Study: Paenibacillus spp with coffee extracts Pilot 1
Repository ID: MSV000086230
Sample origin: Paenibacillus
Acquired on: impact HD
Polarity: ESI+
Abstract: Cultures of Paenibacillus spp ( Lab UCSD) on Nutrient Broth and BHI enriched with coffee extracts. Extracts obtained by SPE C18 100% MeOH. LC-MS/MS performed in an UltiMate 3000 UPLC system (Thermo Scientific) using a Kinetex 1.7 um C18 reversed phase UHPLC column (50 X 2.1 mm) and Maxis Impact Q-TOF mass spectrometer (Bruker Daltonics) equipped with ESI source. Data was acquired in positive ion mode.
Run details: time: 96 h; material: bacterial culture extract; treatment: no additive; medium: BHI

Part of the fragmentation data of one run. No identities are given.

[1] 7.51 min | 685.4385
# Product m/z, relative abundance
104.9540, 6
184.8664, 7
186.9712, 16
268.9769, 8
519.2564, 48
520.2591, 18
685.4377, 999

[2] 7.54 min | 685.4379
# Product m/z, relative abundance
184.8644, 9
186.9704, 15
254.9636, 6
266.8720, 9
519.2565, 53
520.2595, 11
629.0992, 5
682.4479, 6
685.4379, 999

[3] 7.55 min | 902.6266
# Product m/z, relative abundance
823.5630, 39
841.5837, 697
841.9179, 999
842.2519, 737
842.5854, 433
842.9207, 240
843.2584, 77
843.5963, 31
859.8412, 38
860.0808, 61
860.3348, 42
860.5872, 34
860.9316, 51
861.2698, 79
875.9476, 36
880.2797, 31
880.6098, 32
902.6279, 648

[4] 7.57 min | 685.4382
# Product m/z, relative abundance
104.9560, 11
172.9508, 5
184.8655, 7
186.9740, 9
228.9625, 7
519.2573, 42
520.2663, 12
629.0864, 6
685.4376, 999

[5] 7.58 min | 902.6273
# Product m/z, relative abundance
117.0571, 32
841.5834, 795
841.9193, 999
842.2532, 820
842.5878, 497
842.9205, 283
843.2552, 61
856.9382, 34
859.5815, 54
859.8321, 57
860.0845, 43
860.3473, 33
860.9275, 79
861.2673, 51
861.5948, 49
875.9471, 41
876.2759, 43
876.6157, 36
880.2784, 45
880.6122, 47
880.9482, 48
883.5763, 33
899.6042, 32
902.6293, 554

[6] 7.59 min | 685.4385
# Product m/z, relative abundance
104.9549, 12
184.8630, 6
186.9705, 22
228.9619, 5
519.2599, 44
520.2587, 12
628.7633, 8
647.3572, 14
685.4383, 999

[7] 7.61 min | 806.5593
# Product m/z, relative abundance
115.0402, 11
157.0917, 15
186.9715, 34
228.9626, 17
254.9670, 13
268.9845, 19
647.3664, 14
685.4501, 11
743.2781, 11
760.5202, 11
765.2617, 22
765.5317, 21
765.7712, 12
777.8724, 20
786.5346, 12
786.7907, 17
787.0327, 11
787.2866, 27
790.5297, 15
803.0126, 14
803.2274, 18
803.2787, 12
803.5244, 14
804.3586, 15
804.5485, 14
804.7546, 15
805.0424, 11
806.5603, 999

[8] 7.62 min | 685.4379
# Product m/z, relative abundance
104.9552, 10
184.8635, 8
186.9704, 9
268.9805, 8
519.2578, 45
520.2618, 10
647.3649, 25
648.3578, 6
666.2048, 5
685.4377, 999

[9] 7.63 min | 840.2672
# Product m/z, relative abundance
186.0965, 230
409.2574, 286
409.7581, 229
438.2795, 334
447.2820, 248
496.3230, 378
525.3534, 265
554.8675, 238
612.4064, 248
686.4478, 250
794.5338, 252
797.7874, 458
798.2863, 393
802.0450, 217
806.5635, 999
807.0584, 871
807.5610, 490
823.0511, 227
823.3074, 496
823.5507, 421
823.8046, 299
836.5839, 618
837.1018, 250
837.5741, 405
837.8154, 472
838.0755, 649
838.3187, 660
838.5672, 407

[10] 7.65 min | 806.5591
# Product m/z, relative abundance
157.0923, 18
186.9691, 27
228.9644, 16
254.9691, 20
563.3773, 11
647.3547, 15
747.2471, 10
751.1703, 13
761.5230, 18
765.2654, 14
765.5200, 11
766.0214, 11
768.7659, 17
769.2657, 18
771.5279, 12
786.7823, 36
787.0406, 28
790.7940, 12
791.0331, 29
803.0231, 17
803.2832, 17
803.5343, 16
804.4963, 14
804.5354, 11
804.7661, 17
804.9584, 17
805.0364, 25
806.5568, 999

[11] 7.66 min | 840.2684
# Product m/z, relative abundance
380.2371, 320
409.2594, 303
438.2759, 341
447.2909, 345
496.3253, 392
496.8266, 287
525.3427, 250
554.3660, 375
679.4664, 263
686.4407, 525
801.7952, 273
802.5276, 250
806.5589, 926
807.0620, 941
807.5591, 571
823.0624, 280
823.3127, 571
823.8138, 419
824.0593, 257
836.0822, 250
836.5823, 999
836.9116, 271
837.0807, 592
837.5806, 566
837.8135, 331
838.0690, 588
838.3191, 558
838.5672, 320

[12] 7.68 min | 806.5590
# Product m/z, relative abundance
99.0425, 16
186.9722, 18
254.9660, 16
647.3629, 31
743.4994, 20
743.7494, 16
747.0027, 17
761.0201, 27
761.2639, 20
765.2637, 26
765.5183, 16
765.7819, 19
769.0174, 17
777.5288, 24
786.5380, 23
786.7822, 22
787.0405, 28
787.2838, 21
787.5360, 20
790.7863, 18
802.7817, 18
803.2781, 31
803.5142, 23
804.3403, 19
804.5424, 35
804.7786, 31
805.0469, 45
806.5599, 999
